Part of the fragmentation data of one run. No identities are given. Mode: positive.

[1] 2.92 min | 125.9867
81.0616: 13
84.9615: 100
97.1008: 23
102.9703: 50
105.0396: 26
106.9923: 7
108.9874: 15
109.0335: 22
113.0613: 16
117.9415: 19

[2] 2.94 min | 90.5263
77.0100: 7
79.0183: 9
85.0244: 7
87.0031: 21
88.0243: 100

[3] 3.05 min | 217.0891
84.9583: 45
88.0776: 45
98.9745: 82
99.0436: 46
100.9930: 84
107.0879: 45
114.0173: 68
114.9541: 46
128.9888: 64
133.9177: 52
133.9501: 57
141.0955: 70
143.0142: 100
146.9976: 54
149.0076: 79
154.1310: 75
158.9758: 61
159.1029: 54
165.9978: 86
183.1012: 100
189.0881: 77
202.1152: 50

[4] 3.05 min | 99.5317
79.0178: 52
87.0026: 44
88.0223: 100
89.0019: 17
89.9629: 13
91.0079: 14
92.0101: 16
93.0023: 16
94.0286: 11
96.0110: 43
97.0075: 13
97.0303: 86
98.0047: 14

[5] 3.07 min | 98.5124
77.9979: 10
79.0170: 18
79.0426: 10
82.0666: 8
82.9955: 10
87.0034: 100
88.0220: 54
89.0226: 14
90.9489: 13
94.0293: 11
95.0182: 14
95.9944: 10
96.0111: 55

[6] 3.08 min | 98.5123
76.0193: 8
80.9934: 10
82.9955: 13
85.0245: 18
87.0056: 100
88.0054: 8
88.0235: 35
89.9422: 9
95.0102: 22
96.0098: 79
96.0499: 8

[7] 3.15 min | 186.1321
84.9607: 100
95.0851: 23
97.0123: 18
101.0628: 19
107.0442: 25
111.0143: 21
111.0455: 15
111.0848: 22
115.9647: 17
121.0140: 16
124.9782: 16
134.9608: 17
145.0201: 15
145.0849: 15
145.1061: 24
162.0078: 20
163.0095: 20
163.1162: 86
164.0632: 33
179.9866: 23
181.1281: 36
182.0836: 19

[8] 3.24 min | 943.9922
151.0865: 13
193.0647: 12
214.9888: 16
228.9663: 13
272.8813: 12
366.4519: 16
388.8275: 19
405.8922: 15
431.8002: 14
435.1874: 13
444.8962: 14
457.1978: 17
510.9049: 12
537.8008: 13
574.1302: 13
597.8519: 19
628.8308: 12
720.8541: 19
873.8603: 11
908.8315: 13
941.4707: 18
944.0041: 100

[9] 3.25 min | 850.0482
245.9375: 5
675.9776: 6
808.0018: 100
809.0045: 13
850.0469: 12

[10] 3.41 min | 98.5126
77.9982: 27
79.0204: 7
87.0041: 44
88.0038: 9
88.0239: 29
90.9476: 10
94.0275: 26
96.0111: 100
97.0081: 18

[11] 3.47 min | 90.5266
79.0184: 24
85.0234: 12
85.0460: 12
87.0033: 6
88.0237: 100

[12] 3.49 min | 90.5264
79.0196: 36
85.0229: 45
87.0035: 26
88.0230: 100

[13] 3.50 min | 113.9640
80.9432: 15
87.0434: 19
90.9428: 14
92.9463: 17
97.0292: 35
100.9433: 13
107.0878: 17
113.9655: 100

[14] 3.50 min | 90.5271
76.0196: 11
79.0182: 17
81.9386: 5
85.0240: 8
88.0238: 100

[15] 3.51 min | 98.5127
78.0002: 16
79.0181: 14
86.0079: 10
87.0037: 100
88.0220: 61
96.0108: 71

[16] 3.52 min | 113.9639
79.0161: 13
90.9507: 31
91.0185: 6
97.0275: 12
100.0281: 24
108.0110: 17
110.9771: 12
113.9650: 100

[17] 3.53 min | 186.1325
75.0257: 26
84.9602: 11
89.0087: 4
93.0358: 6
109.0649: 4
127.0947: 21
133.9779: 4
145.1055: 18
153.0927: 9
161.0996: 6
163.1177: 100
164.0654: 8
164.1184: 8
167.1440: 4
169.0160: 4
181.1291: 28
182.1322: 11
183.0180: 6

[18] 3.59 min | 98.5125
77.9970: 12
79.0066: 10
83.0841: 7
87.0051: 100
88.0035: 22
88.0233: 42
94.0277: 13
95.0124: 10
96.0124: 58
96.0417: 4
97.0081: 24

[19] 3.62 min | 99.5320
76.0205: 6
78.0009: 10
79.0193: 39
84.9927: 5
85.0228: 5
87.0048: 98
88.0235: 100
94.0282: 9
96.0094: 75
96.0899: 5
97.0287: 93
98.0064: 4
98.0288: 7

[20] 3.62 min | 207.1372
112.9928: 7
116.0128: 6
122.0710: 10
123.0126: 5
125.9826: 12
128.9928: 9
129.0222: 5
130.9459: 7
145.0522: 7
148.0879: 5
161.0252: 8
161.0495: 5
164.0224: 7
164.1194: 4
173.0851: 6
178.9950: 7
183.0158: 16
183.0465: 9
207.1362: 100

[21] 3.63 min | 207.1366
96.0145: 8
97.9899: 5
99.9867: 10
100.9417: 7
125.9802: 12
138.0020: 8
143.9985: 8
157.0171: 4
165.0077: 4
172.8952: 9
176.0295: 9
177.0858: 11
184.0865: 11
185.0555: 8
207.1382: 100

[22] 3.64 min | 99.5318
77.9977: 17
79.0203: 52
80.9738: 7
82.9844: 15
83.0880: 11
85.0246: 17
87.0043: 82
88.0054: 16
88.0222: 80
90.9491: 10
94.0009: 19
94.0274: 28
96.0107: 67
97.0287: 100

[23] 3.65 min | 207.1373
83.0510: 10
107.9296: 10
111.0799: 17
121.0270: 18
125.9871: 9
136.9310: 13
143.0684: 16
149.0644: 21
155.9469: 13
162.0110: 21
165.0102: 38
167.0210: 9
168.0267: 22
170.1732: 8
184.9889: 9
186.0408: 18
187.0310: 19
204.0123: 4
207.1375: 100

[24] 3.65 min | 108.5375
87.0033: 24
88.0237: 16
89.1044: 4
96.0106: 100
97.0078: 7
105.0197: 7

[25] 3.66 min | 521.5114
111.9098: 15
172.9132: 15
204.9017: 21
206.9634: 14
208.9266: 16
230.8886: 14
247.9259: 17
268.9230: 15
269.1116: 19
279.1802: 21
315.0605: 15
317.0040: 20
326.9698: 15
329.0154: 16
376.4527: 28
451.4949: 23
454.9294: 15
498.4834: 16
498.6639: 15
507.5057: 100
509.9942: 15
519.1322: 15

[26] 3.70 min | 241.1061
96.0533: 11
97.9714: 9
117.0734: 10
141.1280: 7
146.1297: 8
147.1160: 9
149.0298: 14
156.9237: 9
159.9702: 7
168.0613: 8
175.0381: 8
175.1129: 9
177.9841: 13
179.0034: 7
185.9877: 17
193.0522: 12
199.0767: 9
203.0274: 8
210.9870: 10
220.0965: 9
224.9901: 7
241.1046: 100

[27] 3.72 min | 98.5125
79.0180: 13
80.9943: 6
84.0213: 6
85.0177: 4
85.9956: 6
87.0053: 53
88.0214: 8
94.0285: 8
95.0122: 12
95.8590: 7
96.0098: 100
96.0750: 9
97.0024: 8

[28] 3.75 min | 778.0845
82.9460: 13
153.0803: 14
186.9628: 16
188.8451: 15
223.9407: 14
243.9425: 18
246.9281: 28
310.7750: 16
332.9047: 13
336.1410: 14
384.7410: 14
404.7365: 20
429.9571: 14
449.9658: 23
576.8130: 14
684.9375: 14
692.4905: 19
693.8979: 18
693.9973: 100
705.8649: 16
736.0331: 13
737.0397: 17

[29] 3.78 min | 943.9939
140.0708: 11
269.0170: 11
273.9785: 10
296.8532: 14
298.8984: 13
331.1075: 11
367.7837: 10
382.9925: 10
389.0945: 15
420.8226: 12
441.8889: 12
456.8752: 12
532.2154: 10
642.8019: 11
682.7225: 10
731.8716: 11
747.5750: 13
771.0161: 10
797.8831: 12
828.7167: 11
856.7407: 10
943.9910: 100

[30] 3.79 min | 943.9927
196.0661: 9
204.9850: 9
237.1537: 13
275.9909: 8
305.1661: 9
332.9498: 11
349.0964: 8
358.9162: 15
369.9165: 9
423.0440: 11
482.9492: 25
544.8226: 11
578.0075: 13
602.8337: 9
644.6862: 8
737.0491: 8
737.4996: 8
738.6229: 10
771.1674: 12
833.9988: 14
887.7342: 12
943.9949: 100

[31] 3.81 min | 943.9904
80.9458: 96
161.0137: 78
181.1016: 100
231.8607: 70
233.0654: 82
295.1506: 70
305.8901: 66
326.2024: 70
335.1291: 68
360.7630: 76
377.8711: 82
412.1376: 64
447.0287: 72
472.9255: 76
488.8369: 76
492.8855: 82
492.9799: 68
553.7632: 64
570.0107: 94
590.7498: 68
712.9206: 74
743.5388: 74

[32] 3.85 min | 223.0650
75.0296: 61
84.9315: 52
85.1032: 57
113.0607: 74
116.9708: 52
116.9979: 75
119.0021: 85
131.0480: 59
133.0093: 52
138.9913: 54
141.9564: 59
158.9809: 54
166.9876: 66
169.0363: 54
186.0809: 59
191.0000: 84
196.9759: 100
200.9946: 59
201.9411: 57
207.9668: 54
209.0138: 90
210.0120: 74

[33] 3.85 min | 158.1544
84.0436: 4
85.0636: 3
97.0637: 2
97.0993: 3
97.9685: 3
98.9842: 3
102.0904: 12
112.1077: 3
114.0437: 3
121.1011: 3
139.1087: 4
147.0520: 3
158.1559: 100

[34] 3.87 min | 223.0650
83.0876: 11
93.0162: 11
100.9960: 10
101.0274: 9
106.0400: 10
114.9523: 8
118.9981: 11
119.0462: 8
141.9617: 16
151.0234: 10
163.0248: 8
177.9866: 9
178.9695: 8
182.1255: 9
191.0024: 66
196.9780: 9
204.8889: 8
207.0338: 45
208.0428: 12
209.0141: 27
211.0091: 11
223.0682: 100

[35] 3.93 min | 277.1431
78.9589: 8
89.0622: 14
99.0485: 13
134.9430: 13
146.9936: 9
163.0194: 19
201.0428: 9
205.0948: 18
220.0843: 11
230.0774: 8
270.2375: 5
275.2249: 10
275.2800: 52
277.1447: 100

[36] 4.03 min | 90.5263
76.0190: 35
79.0184: 50
85.0248: 14
86.9897: 18
88.0232: 100

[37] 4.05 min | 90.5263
77.0161: 9
79.0178: 11
85.0246: 41
87.0047: 36
88.0230: 100

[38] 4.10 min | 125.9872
84.9592: 100
98.0224: 7
110.9755: 20
112.8888: 13
120.9828: 5

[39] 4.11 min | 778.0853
216.9543: 17
233.9734: 18
242.9254: 15
245.0195: 22
246.9258: 43
286.8482: 16
308.9766: 20
317.9425: 35
323.8493: 14
324.9912: 15
338.3374: 15
371.0147: 14
392.9212: 16
480.1542: 14
496.6917: 19
533.2243: 20
561.9630: 14
566.9528: 14
593.0190: 16
694.0002: 100
732.9475: 16
736.0443: 44

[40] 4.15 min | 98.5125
76.0174: 12
78.9402: 6
79.0215: 12
87.0051: 59
88.0220: 11
89.0260: 10
90.9456: 12
91.0096: 11
95.0084: 13
96.0091: 100
97.0111: 21

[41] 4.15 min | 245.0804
87.9786: 54
89.9323: 74
91.0528: 78
124.0847: 74
125.9862: 83
143.0036: 96
145.0172: 65
160.0178: 70
166.9288: 52
185.9844: 83
205.0491: 52
205.0738: 65
209.0306: 100
211.1715: 80
225.1859: 83

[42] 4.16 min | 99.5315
76.0191: 14
79.0209: 12
83.0508: 10
85.0217: 20
87.0049: 100
88.0258: 12
96.0115: 36
97.0096: 47

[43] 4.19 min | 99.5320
78.0003: 12
79.0217: 10
83.0599: 6
87.0051: 70
88.0056: 33
88.0228: 100
91.0303: 7
96.0103: 86
97.0087: 39
97.0303: 45
98.0076: 32

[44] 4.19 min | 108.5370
77.9984: 13
87.0047: 75
95.0117: 13
96.0096: 100
105.0388: 18
106.0210: 9

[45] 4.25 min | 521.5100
166.9998: 14
211.0548: 17
227.9393: 16
247.9339: 26
254.9764: 21
274.8982: 19
281.9739: 20
310.9753: 17
386.0093: 20
402.9255: 14
431.9774: 20
435.2025: 16
441.4825: 21
441.9277: 18
442.4815: 40
451.4500: 13
451.4873: 25
454.9286: 19
467.1287: 15
469.5221: 16
507.5001: 100
517.0050: 14

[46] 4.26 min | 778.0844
129.1060: 10
164.9621: 14
215.0977: 10
221.9707: 17
230.8587: 15
233.9888: 12
245.9361: 14
260.9131: 10
278.0326: 11
306.1482: 12
317.9408: 10
319.2273: 13
409.9461: 12
431.3675: 12
465.0137: 13
574.0325: 13
592.2665: 10
693.8217: 12
693.9908: 100
718.0810: 11
736.0403: 18
737.9889: 11

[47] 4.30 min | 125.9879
81.0147: 17
82.0683: 14
84.9599: 100
88.0237: 17
92.0187: 11
100.9577: 13
101.0326: 26
102.9680: 10
103.9734: 11
110.0329: 15
115.0257: 14
124.0301: 4

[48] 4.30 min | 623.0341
125.9920: 32
182.9693: 44
204.9721: 37
227.9265: 34
228.9087: 76
243.9380: 54
245.9391: 43
246.9205: 36
264.9306: 40
266.9366: 38
267.9420: 31
287.9507: 84
289.9441: 30
311.9500: 34
330.9460: 32
393.9698: 71
415.9717: 38
475.9950: 39
478.0008: 44
540.0043: 53
558.0331: 36
623.0411: 100

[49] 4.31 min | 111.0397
77.9994: 35
78.9970: 8
79.0169: 31
87.0046: 100
88.0044: 57
88.0244: 53
89.0018: 12
89.0360: 5
91.0319: 10
96.0096: 96
97.0095: 39
97.0294: 35
97.0827: 8
98.0066: 8
98.9621: 4
99.0151: 11
99.1029: 5
104.9513: 6
105.0164: 11
106.0154: 63
109.0163: 8
109.0418: 7

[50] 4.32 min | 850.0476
227.9261: 6
245.9332: 4
248.9184: 6
563.9640: 5
675.9680: 4
807.9985: 100
808.9971: 15
850.0512: 12

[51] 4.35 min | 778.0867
100.9469: 14
161.9460: 14
186.9393: 16
236.9639: 13
241.9606: 18
245.0087: 15
299.0540: 13
306.9968: 16
327.1632: 13
400.0293: 17
429.9487: 20
440.8136: 17
553.0097: 15
561.9794: 15
568.8174: 15
586.9775: 14
634.3449: 17
656.7509: 16
678.9711: 17
686.8638: 16
694.0059: 100
736.0523: 38

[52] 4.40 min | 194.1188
107.0481: 12
107.0703: 12
111.0713: 6
113.9361: 13
118.9199: 13
135.0164: 12
135.0456: 10
136.0472: 19
140.0709: 15
151.1158: 13
153.0677: 12
169.1004: 16
175.1478: 18
178.0140: 16
183.0180: 14
186.0327: 11
194.1199: 100

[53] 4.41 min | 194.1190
98.0604: 19
101.9361: 8
102.9715: 9
109.0701: 20
110.0574: 10
117.9488: 10
126.0978: 9
128.9907: 8
135.0464: 56
135.0883: 11
136.0519: 24
137.0522: 9
142.9679: 8
150.9424: 12
159.0094: 11
159.0492: 11
172.9833: 8
173.1056: 14
175.0261: 13
175.1521: 9
189.0384: 9
194.1214: 100

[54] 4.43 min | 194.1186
97.0708: 26
100.9956: 19
118.9211: 16
135.0474: 55
138.0631: 16
148.1053: 11
149.9404: 5
152.8999: 14
158.0539: 14
164.7939: 23
165.0044: 14
165.0678: 11
194.1206: 100

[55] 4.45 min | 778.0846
135.0809: 10
175.9935: 13
176.9750: 12
201.0705: 11
207.0654: 9
225.9316: 14
226.9236: 9
243.9429: 19
246.9202: 13
258.8592: 10
264.9353: 10
333.2065: 11
355.9391: 12
366.9706: 10
430.9483: 19
447.7667: 10
505.2975: 11
513.0062: 10
532.8557: 9
693.9935: 100
714.8243: 10
736.0377: 32

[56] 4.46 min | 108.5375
77.0904: 7
77.9986: 9
82.0671: 5
85.0237: 11
86.0063: 19
87.0037: 100
90.9025: 14
95.0111: 9
95.9412: 7
96.0089: 41
96.9974: 8
97.0171: 5
99.9452: 7
101.9862: 8
105.0141: 20

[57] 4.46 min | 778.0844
95.0476: 21
98.9771: 16
135.0137: 18
195.0983: 21
208.0500: 16
216.9570: 21
228.9268: 22
253.1103: 17
297.9367: 29
315.9536: 17
449.9463: 17
466.8553: 16
470.2872: 16
490.9866: 21
514.8484: 15
523.0187: 15
561.9675: 15
693.9906: 100
736.0150: 26
737.0737: 18
738.0724: 21
739.1290: 22

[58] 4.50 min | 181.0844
80.9207: 13
80.9423: 10
90.9025: 10
98.0003: 15
99.0395: 18
111.9699: 13
113.9625: 16
115.9670: 16
116.9374: 12
118.9446: 17
123.0451: 24
123.0797: 40
141.9586: 40
148.9789: 23
153.1382: 12
158.1413: 12
159.9775: 15
163.1116: 13
169.9835: 16
172.1517: 12
177.9984: 18
181.0841: 100

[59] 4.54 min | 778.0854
156.9636: 9
205.9274: 9
210.9209: 9
223.9427: 9
225.9424: 13
230.0533: 9
233.9829: 8
256.9621: 9
294.8673: 8
324.8783: 9
338.8963: 9
344.0212: 9
385.0332: 11
449.1916: 8
467.9860: 8
553.6125: 9
561.9766: 16
574.9216: 9
585.0949: 9
609.0146: 9
664.7617: 10
693.9875: 100

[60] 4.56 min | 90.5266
78.9304: 10
79.0175: 96
85.0197: 6
87.0034: 20
88.0035: 39
88.0240: 100

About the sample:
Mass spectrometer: maXis
Sample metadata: run type: blank
Title: CMI - UVA Fecal Metabolomics 10.11.2018
Accession: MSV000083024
